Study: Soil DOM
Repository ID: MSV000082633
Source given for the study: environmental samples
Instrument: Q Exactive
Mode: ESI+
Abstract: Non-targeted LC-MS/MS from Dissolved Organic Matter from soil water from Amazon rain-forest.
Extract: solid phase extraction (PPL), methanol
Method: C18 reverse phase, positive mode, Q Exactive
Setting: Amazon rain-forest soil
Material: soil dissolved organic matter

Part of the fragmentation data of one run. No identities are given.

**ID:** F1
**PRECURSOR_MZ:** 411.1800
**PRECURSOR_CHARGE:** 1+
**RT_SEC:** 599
│ Peak m/z │ rel_int │
│ 130.0642 │ 2 │
│ 134.0958 │ 37 │
│ 158.0941 │ 1 │
│ 261.1004 │ 1 │
│ 274.1228 │ 2 │
│ 286.1089 │ 1 │
│ 290.1283 │ 2 │
│ 291.1468 │ 4 │
│ 301.1313 │ 6 │
│ 302.1388 │ 4 │
│ 304.1190 │ 6 │
│ 317.1272 │ 2 │
│ 318.1237 │ 12 │
│ 319.1423 │ 10 │
│ 337.1074 │ 6 │
│ 355.1193 │ 28 │
│ 375.2075 │ 2 │
│ 411.1812 │ 100 │
END

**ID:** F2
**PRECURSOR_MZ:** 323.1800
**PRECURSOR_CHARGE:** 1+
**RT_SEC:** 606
│ Peak m/z │ rel_int │
│ 119.0850 │ 2 │
│ 161.0954 │ 3 │
│ 179.1057 │ 2 │
│ 189.0902 │ 3 │
│ 191.1059 │ 3 │
│ 199.1470 │ 3 │
│ 203.1059 │ 2 │
│ 207.1006 │ 5 │
│ 217.1576 │ 3 │
│ 231.1369 │ 5 │
│ 235.0954 │ 3 │
│ 239.1267 │ 8 │
│ 245.1526 │ 10 │
│ 249.1107 │ 9 │
│ 273.1472 │ 2 │
│ 291.1577 │ 38 │
│ 305.1729 │ 33 │
│ 323.1838 │ 100 │
END

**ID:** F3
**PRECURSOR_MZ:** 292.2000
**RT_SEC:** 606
│ Peak m/z │ rel_int │
│ 234.1558 │ 4 │
│ 249.1837 │ 13 │
│ 250.1871 │ 100 │
│ 292.1971 │ 40 │
END

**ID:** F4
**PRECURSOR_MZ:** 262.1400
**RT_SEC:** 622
│ Peak m/z │ rel_int │
│ 116.0522 │ 59 │
│ 172.1146 │ 100 │
│ 221.1162 │ 4 │
END

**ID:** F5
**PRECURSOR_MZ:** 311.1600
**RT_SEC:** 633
│ Peak m/z │ rel_int │
│ 95.0851 │ 3 │
│ 133.0645 │ 2 │
│ 140.1427 │ 6 │
│ 209.1156 │ 5 │
│ 222.1029 │ 45 │
│ 223.1114 │ 3 │
│ 237.1101 │ 4 │
│ 251.1418 │ 100 │
│ 279.1364 │ 74 │
│ 311.1615 │ 3 │
END

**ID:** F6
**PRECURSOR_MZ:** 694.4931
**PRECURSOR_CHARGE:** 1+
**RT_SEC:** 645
│ Peak m/z │ rel_int │
│ 327.0764 │ 13 │
│ 383.1390 │ 28 │
│ 439.2007 │ 57 │
│ 495.2634 │ 100 │
│ 551.3257 │ 45 │
│ 607.3890 │ 38 │
│ 663.4521 │ 33 │
END

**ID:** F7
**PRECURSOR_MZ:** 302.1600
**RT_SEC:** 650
│ Peak m/z │ rel_int │
│ 101.9689 │ 4 │
│ 105.0347 │ 5 │
│ 116.0524 │ 63 │
│ 135.0256 │ 7 │
│ 140.9323 │ 5 │
│ 143.1232 │ 5 │
│ 172.1146 │ 100 │
│ 294.7012 │ 5 │
│ 302.1575 │ 6 │
END

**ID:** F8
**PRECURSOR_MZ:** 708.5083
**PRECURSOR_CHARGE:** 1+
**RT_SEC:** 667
│ Peak m/z │ rel_int │
│ 327.0746 │ 15 │
│ 383.1386 │ 34 │
│ 439.2015 │ 59 │
│ 495.2640 │ 100 │
│ 551.3253 │ 50 │
│ 607.3881 │ 57 │
│ 663.4492 │ 39 │
END

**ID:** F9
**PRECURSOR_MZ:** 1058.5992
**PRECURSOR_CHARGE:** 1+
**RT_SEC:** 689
│ Peak m/z │ rel_int │
│ 181.0492 │ 10 │
│ 209.1167 │ 41 │
│ 210.9047 │ 5 │
│ 237.1107 │ 100 │
│ 251.2154 │ 5 │
│ 293.1724 │ 41 │
│ 472.0042 │ 5 │
│ 591.1332 │ 6 │
│ 653.6888 │ 6 │
│ 1041.3643 │ 6 │
END

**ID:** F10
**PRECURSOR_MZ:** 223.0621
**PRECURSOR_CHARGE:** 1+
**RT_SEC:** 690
│ Peak m/z │ rel_int │
│ 88.1215 │ 7 │
│ 112.9663 │ 8 │
│ 115.0622 │ 7 │
│ 140.9605 │ 10 │
│ 223.0624 │ 100 │
END

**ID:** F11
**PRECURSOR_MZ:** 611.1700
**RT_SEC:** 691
│ Peak m/z │ rel_int │
│ 81.0605 │ 4 │
│ 91.0569 │ 5 │
│ 148.1966 │ 4 │
│ 249.0826 │ 5 │
│ 281.2939 │ 20 │
│ 282.2771 │ 100 │
│ 283.2805 │ 17 │
│ 293.8697 │ 5 │
│ 299.3041 │ 22 │
│ 309.3248 │ 32 │
│ 310.3078 │ 88 │
│ 311.3104 │ 8 │
│ 327.3347 │ 19 │
│ 428.3126 │ 5 │
│ 444.4505 │ 5 │
│ 565.5640 │ 32 │
│ 566.5656 │ 8 │
│ 569.8215 │ 5 │
END

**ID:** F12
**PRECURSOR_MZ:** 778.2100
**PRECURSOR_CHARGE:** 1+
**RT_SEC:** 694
│ Peak m/z │ rel_int │
│ 91.0571 │ 37 │
│ 167.0550 │ 14 │
│ 223.0628 │ 70 │
│ 225.0421 │ 37 │
│ 227.0219 │ 6 │
│ 268.9784 │ 4 │
│ 281.0490 │ 15 │
│ 285.0084 │ 39 │
│ 287.2763 │ 3 │
│ 297.0801 │ 5 │
│ 299.0602 │ 100 │
│ 299.0922 │ 5 │
│ 355.0684 │ 85 │
│ 359.0272 │ 46 │
│ 371.0989 │ 18 │
│ 373.0792 │ 13 │
│ 429.0864 │ 32 │
│ 587.8888 │ 3 │
END

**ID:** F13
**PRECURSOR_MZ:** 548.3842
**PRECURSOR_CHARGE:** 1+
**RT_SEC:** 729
│ Peak m/z │ rel_int │
│ 99.1215 │ 5 │
│ 138.0106 │ 5 │
│ 187.1140 │ 5 │
│ 220.2466 │ 5 │
│ 251.0476 │ 42 │
│ 307.1080 │ 61 │
│ 335.1399 │ 21 │
│ 363.1712 │ 35 │
│ 391.2024 │ 100 │
│ 447.2634 │ 94 │
│ 503.3265 │ 71 │
END

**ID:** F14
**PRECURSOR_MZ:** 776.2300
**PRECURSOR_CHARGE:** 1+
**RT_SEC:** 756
│ Peak m/z │ rel_int │
│ 91.0569 │ 75 │
│ 149.0441 │ 14 │
│ 167.0546 │ 29 │
│ 223.0627 │ 31 │
│ 225.0419 │ 27 │
│ 268.9769 │ 14 │
│ 281.0492 │ 10 │
│ 283.0287 │ 7 │
│ 285.0079 │ 63 │
│ 297.0807 │ 9 │
│ 299.0598 │ 92 │
│ 303.0182 │ 10 │
│ 344.9749 │ 6 │
│ 355.0684 │ 100 │
│ 359.0267 │ 62 │
│ 371.0993 │ 30 │
│ 373.0788 │ 14 │
│ 429.0865 │ 23 │
END

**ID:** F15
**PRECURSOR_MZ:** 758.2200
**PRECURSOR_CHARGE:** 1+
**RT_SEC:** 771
│ Peak m/z │ rel_int │
│ 91.0570 │ 38 │
│ 149.0442 │ 16 │
│ 167.0546 │ 42 │
│ 221.0837 │ 10 │
│ 225.0423 │ 24 │
│ 227.0206 │ 3 │
│ 239.0939 │ 23 │
│ 281.0501 │ 12 │
│ 285.0086 │ 9 │
│ 299.0601 │ 100 │
│ 341.0144 │ 3 │
│ 342.9962 │ 3 │
│ 344.9763 │ 16 │
│ 355.0689 │ 16 │
│ 359.0268 │ 43 │
│ 415.0344 │ 13 │
│ 429.0848 │ 11 │
│ 503.1071 │ 4 │
END

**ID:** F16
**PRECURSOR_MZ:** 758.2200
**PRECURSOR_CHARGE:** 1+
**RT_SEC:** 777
│ Peak m/z │ rel_int │
│ 91.0570 │ 38 │
│ 114.0730 │ 4 │
│ 149.0444 │ 16 │
│ 167.0547 │ 38 │
│ 221.0828 │ 9 │
│ 225.0419 │ 19 │
│ 239.0939 │ 27 │
│ 281.0498 │ 12 │
│ 283.0293 │ 5 │
│ 285.0082 │ 9 │
│ 299.0600 │ 100 │
│ 342.9963 │ 4 │
│ 344.9744 │ 17 │
│ 355.0694 │ 14 │
│ 359.0272 │ 37 │
│ 415.0341 │ 15 │
│ 429.0863 │ 11 │
│ 503.1049 │ 6 │
END

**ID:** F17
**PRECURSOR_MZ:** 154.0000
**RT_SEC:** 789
│ Peak m/z │ rel_int │
│ 89.0016 │ 40 │
│ 90.0004 │ 61 │
│ 98.0068 │ 24 │
│ 99.0056 │ 39 │
│ 101.0108 │ 100 │
│ 110.0156 │ 25 │
│ 112.0175 │ 13 │
│ 112.9660 │ 24 │
│ 112.9779 │ 14 │
│ 113.0161 │ 23 │
│ 117.9589 │ 22 │
│ 119.9569 │ 20 │
│ 130.9768 │ 12 │
│ 130.9883 │ 19 │
│ 135.9696 │ 10 │
│ 137.9671 │ 12 │
│ 142.9721 │ 9 │
│ 148.9762 │ 6 │
END
